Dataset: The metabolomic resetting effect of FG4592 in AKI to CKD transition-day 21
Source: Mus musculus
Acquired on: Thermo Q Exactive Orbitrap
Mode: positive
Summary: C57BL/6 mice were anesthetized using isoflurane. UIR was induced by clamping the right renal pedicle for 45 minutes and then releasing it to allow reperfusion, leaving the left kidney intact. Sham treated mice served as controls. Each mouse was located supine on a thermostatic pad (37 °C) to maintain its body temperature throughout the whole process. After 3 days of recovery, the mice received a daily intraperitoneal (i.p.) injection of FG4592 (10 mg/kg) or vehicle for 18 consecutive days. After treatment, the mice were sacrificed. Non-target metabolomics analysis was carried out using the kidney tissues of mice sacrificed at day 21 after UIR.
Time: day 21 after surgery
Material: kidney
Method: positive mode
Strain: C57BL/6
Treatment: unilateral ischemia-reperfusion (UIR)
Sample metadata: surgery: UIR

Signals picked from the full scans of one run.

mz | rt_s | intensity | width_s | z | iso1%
356.3 | 836 | 1.3e6 | 4 | - | -
105.0 | 836 | 1.2e6 | 45 | - | -
183.0 | 836 | 1.2e6 | 15 | 1 | 21
178.1 | 836 | 9.6e5 | 4 | - | -
114.1 | 836 | 9.2e5 | 14 | - | -
342.3 | 836 | 8.4e5 | 20 | - | -
84.1 | 836 | 8.0e5 | 30 | - | -
703.6 | 836 | 6.0e5 | 36 | - | -
548.3 | 836 | 5.9e5 | 11 | - | -
510.4 | 836 | 5.7e5 | 20 | 1 | 27
284.3 | 836 | 5.4e5 | 12 | - | -
330.3 | 836 | 4.3e5 | 6 | - | -
144.1 | 836 | 4.0e5 | 25 | - | -
84.1 | 836 | 3.7e5 | 30 | - | -
398.3 | 836 | 3.7e5 | 17 | - | -
578.5 | 836 | 3.5e5 | 11 | - | -
140.1 | 836 | 3.3e5 | 11 | - | -
297.2 | 836 | 3.2e5 | 20 | - | -
87.1 | 836 | 3.0e5 | 23 | - | -
228.2 | 836 | 2.7e5 | 17 | - | -
854.6 | 836 | 2.5e5 | 27 | 1 | 81
134.1 | 836 | 2.5e5 | 21 | - | -
808.6 | 836 | 2.4e5 | 18 | - | -
732.6 | 836 | 2.4e5 | 23 | - | -
339.3 | 836 | 2.3e5 | 9 | - | -
790.5 | 836 | 1.6e5 | 11 | - | -
299.3 | 837 | 2.2e6 | 6 | - | -
516.5 | 837 | 2.2e6 | 9 | 1 | 41
372.3 | 837 | 1.7e6 | 6 | 1 | 26
382.4 | 837 | 1.7e6 | 6 | - | -
281.2 | 837 | 1.0e6 | 6 | - | -
87.0 | 837 | 7.5e5 | 30 | - | -
119.1 | 837 | 7.3e5 | 8 | - | -
788.6 | 837 | 7.0e5 | 26 | - | -
156.0 | 837 | 6.4e5 | 8 | - | -
774.6 | 837 | 6.0e5 | 6 | 1 | 68
830.6 | 837 | 5.9e5 | 29 | 1 | 49
141.1 | 837 | 5.9e5 | 21 | - | -
149.1 | 837 | 5.4e5 | 6 | - | -
886.6 | 837 | 4.8e5 | 12 | 1 | 64
744.6 | 837 | 4.6e5 | 30 | 1 | 51
788.7 | 837 | 4.2e5 | 23 | - | -
121.0 | 837 | 4.1e5 | 84 | - | -
738.6 | 837 | 3.7e5 | 17 | - | -
764.5 | 837 | 3.6e5 | 26 | - | -
92.7 | 837 | 3.6e5 | 12 | - | -
87.0 | 837 | 3.5e5 | 30 | - | -
208.1 | 837 | 3.2e5 | 9 | - | -
814.6 | 837 | 3.1e5 | 32 | - | -
810.6 | 837 | 2.8e5 | 24 | - | -
773.5 | 837 | 2.7e5 | 33 | - | -
130.2 | 837 | 2.7e5 | 9 | - | -
351.3 | 837 | 2.5e5 | 18 | - | -
770.6 | 837 | 2.1e5 | 34 | 1 | 71
903.6 | 837 | 2.1e5 | 9 | - | -
116.1 | 837 | 2.0e5 | 21 | - | -
772.6 | 837 | 1.9e5 | 27 | 1 | 73
169.1 | 837 | 1.8e5 | 14 | - | -
800.6 | 837 | 1.7e5 | 15 | - | -
890.7 | 837 | 1.6e5 | 18 | - | -
310.3 | 839 | 1.5e6 | 9 | 1 | 7
158.1 | 839 | 1.2e6 | 5 | - | -
88.1 | 839 | 8.4e5 | 6 | - | -
114.1 | 839 | 8.3e5 | 8 | - | -
332.3 | 839 | 4.4e5 | 10 | - | -
123.1 | 839 | 4.4e5 | 12 | - | -
871.6 | 839 | 3.4e5 | 15 | 1 | 84
122.1 | 839 | 3.2e5 | 17 | - | -
598.6 | 839 | 2.6e5 | 15 | - | -
369.4 | 839 | 2.6e5 | 11 | - | -
407.3 | 839 | 2.5e5 | 11 | - | -
128.1 | 839 | 2.4e5 | 6 | - | -
780.6 | 839 | 2.1e5 | 12 | - | -
295.2 | 839 | 2.1e5 | 9 | - | -
277.2 | 839 | 2.0e5 | 9 | - | -
552.5 | 839 | 1.9e5 | 6 | - | -
824.6 | 839 | 1.9e5 | 26 | - | -
